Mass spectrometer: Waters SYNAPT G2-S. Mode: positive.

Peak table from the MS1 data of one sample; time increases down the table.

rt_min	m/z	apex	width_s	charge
3.59	191.941	1.3e3	45	-
3.59	152.986	1.2e3	61	-
3.59	341.156	8.9e2	54	-
3.65	229.081	3.9e3	12	-
3.65	405.114	3.7e3	17	-
3.65	455.223	2.0e3	49	-
3.65	506.200	1.8e3	25	-
3.65	173.079	1.5e3	50	-
3.65	469.170	1.2e3	42	-
3.65	221.154	1.2e3	78	-
3.65	214.986	8.1e2	24	-
3.65	301.074	7.8e2	49	-
3.65	291.156	6.8e2	41	-
3.65	159.957	6.6e2	45	-
3.73	295.188	3.5e3	12	-
3.73	455.188	3.3e3	62	-
3.73	421.111	3.1e3	12	-
3.73	273.112	2.8e3	29	-
3.73	443.154	2.8e3	25	-
3.73	377.085	2.6e3	20	-
3.73	335.146	2.4e3	22	-
3.73	343.137	2.2e3	33	-
3.73	279.157	1.9e3	25	-
3.73	304.117	1.5e3	37	-
3.73	171.149	6.3e2	50	-
3.73	365.192	5.5e2	45	-
3.73	495.224	5.3e2	24	-
3.79	173.133	2.5e3	17	-
3.79	470.205	1.3e3	41	-
3.79	263.127	8.2e2	41	-
3.79	465.135	6.9e2	32	-
3.79	141.984	4.9e2	114	-
3.87	252.129	9.1e2	49	-
3.87	208.944	7.4e2	41	-
3.87	100.957	6.9e2	29	-
3.93	382.071	1.6e3	36	-
3.93	331.116	1.2e3	29	-
3.99	133.065	3.6e3	20	-
3.99	364.060	2.9e3	25	-
3.99	140.069	2.3e3	81	-
3.99	548.270	1.5e3	15	-
3.99	411.235	1.2e3	20	-
3.99	201.956	8.8e2	156	-
3.99	136.049	7.0e2	49	-
4.07	397.147	2.9e3	25	-
4.07	237.110	2.0e3	36	-
4.07	453.106	1.9e3	29	-
4.07	341.193	1.7e3	37	-
4.07	523.252	1.5e3	37	-
4.07	411.125	8.9e2	20	-
4.12	753.257	3.8e3	20	-
4.12	403.089	3.3e3	45	-
4.12	223.132	3.0e3	34	-
4.12	123.081	1.8e3	32	-
4.12	459.120	1.6e3	34	-
4.12	415.143	1.5e3	37	-
4.12	227.126	1.4e3	29	-
4.12	432.125	1.2e3	54	-
4.12	171.117	9.7e2	34	-
4.12	505.239	9.6e2	25	-
4.21	136.121	3.1e3	41	-
4.21	405.085	1.3e3	32	-
4.21	323.183	9.7e2	29	-
4.27	467.187	3.1e3	20	-
4.27	195.138	3.0e3	20	-
4.27	456.186	2.1e3	17	-
4.27	461.112	1.3e3	20	-
4.27	182.058	9.9e2	41	-
4.27	340.151	7.7e2	37	-
4.35	177.128	2.0e3	25	-
4.35	233.154	1.9e3	20	-
4.35	231.099	1.3e3	12	-
4.41	401.087	3.9e3	41	-
4.41	309.167	3.5e3	20	-
4.41	285.185	3.4e3	20	-
4.41	141.018	3.2e3	42	-
4.41	219.138	3.2e3	17	-
4.41	165.128	3.1e3	36	-
4.41	175.112	2.9e3	20	-
4.41	163.112	2.9e3	34	-
4.41	356.243	2.7e3	20	-
4.41	211.132	1.9e3	35	-
4.41	393.147	1.9e3	29	-
4.41	143.086	1.9e3	41	-
4.41	157.102	1.7e3	45	-
4.41	211.112	1.7e3	32	-
4.41	189.127	1.6e3	37	-
4.41	232.998	1.6e3	41	-
4.41	207.138	1.5e3	41	-
4.41	407.106	1.5e3	45	-
4.41	291.156	1.3e3	12	-
4.41	357.187	8.9e2	33	-
4.41	274.146	8.4e2	24	-
4.54	136.932	1.2e3	97	-
4.54	112.956	1.1e3	160	-
4.54	170.097	1.0e3	42	-
4.54	158.962	7.3e2	85	-
4.54	136.049	7.1e2	24	-
4.54	179.990	5.0e2	61	-
4.60	327.167	2.6e3	20	-
